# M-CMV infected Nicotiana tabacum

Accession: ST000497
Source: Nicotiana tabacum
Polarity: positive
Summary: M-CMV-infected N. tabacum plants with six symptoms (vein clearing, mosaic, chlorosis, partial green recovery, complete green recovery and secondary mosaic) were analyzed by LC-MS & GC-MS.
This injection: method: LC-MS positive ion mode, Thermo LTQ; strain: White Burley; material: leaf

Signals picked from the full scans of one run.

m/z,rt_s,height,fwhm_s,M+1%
197.1,182,6.6e5,2,-
198.2,182,1.9e5,3,-
213.0,182,1.6e5,2,-
214.0,182,1.4e5,2,-
219.1,182,8.1e4,3,-
196.1,182,7.0e5,2,-
432.2,182,2.4e5,2,20
218.1,182,1.0e5,2,-
195.2,182,8.1e4,4,-
406.1,183,2.1e5,2,19
370.1,185,1.2e5,2,18
95.6,185,2.3e5,5,-
401.0,186,1.2e5,8,27
96.0,187,1.1e6,7,-
218.0,187,8.0e4,2,-
201.2,189,8.9e4,3,-
537.1,190,1.6e5,3,33
238.2,191,2.2e5,2,-
95.6,192,3.8e5,5,-
688.2,192,8.5e4,2,39
234.1,193,9.7e6,2,10
217.1,193,1.7e6,2,12
455.0,193,7.9e5,2,20
449.7,193,7.1e5,3,12
239.1,193,4.9e5,2,9
139.1,193,1.2e5,2,16
188.1,195,2.0e5,2,23
210.1,195,9.6e4,2,-
214.0,195,8.1e4,2,25
271.1,195,1.1e5,2,20
266.1,196,6.4e5,2,13
268.1,197,7.8e4,2,18
236.0,198,1.5e6,2,10
241.1,198,1.7e5,2,-
225.1,199,1.1e5,2,-
321.0,200,1.8e5,2,20
338.0,200,1.1e5,2,12
343.2,200,8.1e4,2,-
688.3,201,9.5e4,2,36
239.2,201,7.6e4,2,-
95.9,203,6.6e5,5,-
321.1,203,1.2e5,2,21
95.6,205,2.6e5,7,-
473.5,206,3.0e5,2,31
270.2,207,1.6e5,2,24
151.1,207,1.7e6,2,17
150.2,207,1.3e5,2,-
192.0,208,3.0e5,2,12
197.1,208,2.7e5,2,-
214.0,208,2.2e5,2,17
389.3,213,8.6e5,2,-
390.3,213,4.6e5,2,29
388.3,214,1.2e5,2,-
178.1,215,8.6e4,2,-
218.2,215,9.6e5,2,17
199.0,216,8.3e6,2,13
182.2,216,1.4e6,2,15
204.1,216,9.7e5,2,14
378.9,216,4.1e5,2,30
446.0,216,9.2e4,3,-
361.5,216,9.0e4,2,-
612.1,216,7.6e4,3,45
198.0,216,2.5e7,2,-
181.2,216,5.2e6,2,-
203.1,216,2.8e6,2,-
180.2,216,8.2e5,3,-
377.8,216,8.0e5,2,-
383.0,216,5.9e5,2,-
377.2,216,3.0e5,3,-
384.0,216,2.8e5,2,38
136.1,216,1.9e5,4,12
360.9,216,1.6e5,2,-
382.2,216,1.9e5,2,-
376.7,216,1.7e5,2,-
179.2,216,1.2e5,2,-
595.0,216,9.8e4,3,56
135.1,217,5.1e5,4,-
202.1,217,2.3e5,3,-
280.1,218,1.3e5,3,21
242.0,218,1.7e5,2,20
225.1,218,9.2e4,2,-
262.3,219,5.2e5,2,18
322.2,220,1.5e5,2,19
174.2,220,1.1e5,2,15
164.1,221,8.5e4,10,-
95.6,223,3.0e5,6,-
96.0,224,8.9e5,4,-
371.1,225,1.3e5,2,20
393.3,225,7.6e4,2,35
280.1,226,4.6e5,2,13
285.2,226,1.9e5,2,19
523.4,226,2.3e5,2,47
839.3,226,1.2e5,3,47
522.4,227,3.1e5,2,-
521.6,227,8.5e4,2,-
316.0,229,1.1e5,2,20
190.0,229,9.1e4,2,-
150.1,230,5.8e5,2,-
167.0,230,1.7e5,3,-
180.0,231,4.1e5,2,-
